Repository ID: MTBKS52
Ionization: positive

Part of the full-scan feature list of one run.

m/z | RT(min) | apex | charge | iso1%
182.192 | 17.05 | 3.3e1 | - | -
672.633 | 17.05 | 3.3e1 | - | -
656.615 | 17.06 | 3.4e1 | - | -
628.570 | 17.06 | 2.6e1 | - | -
569.585 | 17.06 | 2.2e1 | - | -
679.677 | 17.06 | 1.9e1 | - | -
563.526 | 17.06 | 3.4e1 | - | -
558.497 | 17.06 | 2.7e1 | - | -
523.500 | 17.06 | 2.2e1 | - | -
518.470 | 17.06 | 2.1e1 | - | -
129.988 | 17.06 | 1.8e1 | - | -
514.540 | 17.06 | 1.3e1 | - | -
759.731 | 17.06 | 1.1e1 | - | -
570.592 | 17.07 | 3.4e1 | - | -
510.506 | 17.07 | 3.3e1 | - | -
617.565 | 17.07 | 2.9e1 | - | -
698.648 | 17.07 | 2.5e1 | - | -
170.103 | 17.07 | 1.3e1 | - | -
365.888 | 17.07 | 1.1e1 | - | -
182.188 | 17.08 | 3.0e1 | - | -
533.473 | 17.08 | 2.7e1 | - | -
563.518 | 17.08 | 2.6e1 | - | -
102.087 | 17.08 | 2.3e1 | - | -
494.473 | 17.08 | 1.9e1 | - | -
171.149 | 17.08 | 1.6e1 | - | -
479.432 | 17.08 | 1.3e1 | - | -
112.018 | 17.08 | 5.1e0 | - | -
660.640 | 17.09 | 3.9e1 | - | -
549.513 | 17.09 | 3.3e1 | - | -
714.670 | 17.09 | 3.0e1 | - | -
661.637 | 17.09 | 3.0e1 | - | -
587.509 | 17.09 | 2.4e1 | - | -
487.359 | 17.09 | 2.3e1 | - | -
511.486 | 17.09 | 1.6e1 | - | -
749.753 | 17.09 | 1.5e1 | - | -
715.717 | 17.09 | 1.1e1 | - | -
577.547 | 17.10 | 3.8e1 | - | -
574.529 | 17.10 | 3.8e1 | - | -
413.272 | 17.10 | 3.5e1 | - | -
512.514 | 17.10 | 3.2e1 | - | -
493.455 | 17.10 | 1.4e1 | - | -
470.463 | 17.10 | 1.1e1 | - | -
453.417 | 17.10 | 8.1e0 | - | -
702.671 | 17.11 | 4.0e1 | - | -
651.647 | 17.11 | 3.4e1 | - | -
537.511 | 17.11 | 3.3e1 | - | -
103.960 | 17.11 | 2.2e1 | - | -
250.183 | 17.11 | 1.9e1 | - | -
621.602 | 17.12 | 4.1e1 | - | -
675.668 | 17.12 | 2.3e1 | - | -
732.716 | 17.12 | 2.3e1 | - | -
509.492 | 17.12 | 2.2e1 | - | -
711.636 | 17.12 | 1.4e1 | - | -
688.654 | 17.12 | 4.4e1 | - | -
510.496 | 17.12 | 3.3e1 | - | -
547.494 | 17.12 | 3.2e1 | - | -
603.552 | 17.12 | 3.0e1 | - | -
217.105 | 17.12 | 2.3e1 | - | -
498.496 | 17.12 | 2.2e1 | - | -
744.722 | 17.12 | 1.4e1 | - | -
684.637 | 17.13 | 3.0e1 | - | -
613.539 | 17.13 | 2.5e1 | - | -
399.317 | 17.13 | 2.1e1 | - | -
705.691 | 17.13 | 2.0e1 | - | -
657.612 | 17.13 | 1.9e1 | - | -
640.684 | 17.13 | 1.4e1 | - | -
535.501 | 17.14 | 3.2e1 | - | -
523.485 | 17.14 | 3.0e1 | - | -
702.702 | 17.15 | 3.7e1 | - | -
534.496 | 17.15 | 3.5e1 | - | -
747.530 | 17.15 | 3.4e1 | - | -
158.971 | 17.15 | 2.6e1 | - | -
668.614 | 17.15 | 2.4e1 | - | -
726.670 | 17.15 | 2.0e1 | - | -
748.759 | 17.15 | 1.9e1 | - | -
259.154 | 17.15 | 1.1e1 | - | -
560.520 | 17.16 | 4.1e1 | - | -
638.667 | 17.16 | 3.1e1 | - | -
628.590 | 17.16 | 3.1e1 | - | -
666.687 | 17.16 | 2.8e1 | - | -
687.656 | 17.16 | 2.1e1 | - | -
598.523 | 17.16 | 1.7e1 | - | -
638.530 | 17.16 | 1.2e1 | - | -
536.521 | 17.17 | 4.2e1 | - | -
532.463 | 17.17 | 4.1e1 | - | -
581.573 | 17.17 | 4.0e1 | - | -
508.482 | 17.17 | 3.4e1 | - | -
553.560 | 17.17 | 3.4e1 | - | -
441.298 | 17.17 | 3.2e1 | - | -
587.527 | 17.17 | 3.2e1 | - | -
539.531 | 17.17 | 3.0e1 | - | -
559.493 | 17.17 | 2.9e1 | - | -
598.611 | 17.17 | 2.5e1 | - | -
545.474 | 17.17 | 2.0e1 | - | -
639.686 | 17.17 | 1.6e1 | - | -
107.968 | 17.17 | 1.1e1 | - | -
365.888 | 17.17 | 1.0e1 | - | -
584.614 | 17.17 | 2.3e1 | - | -
742.705 | 17.17 | 1.7e1 | - | -
710.683 | 17.17 | 1.4e1 | - | -
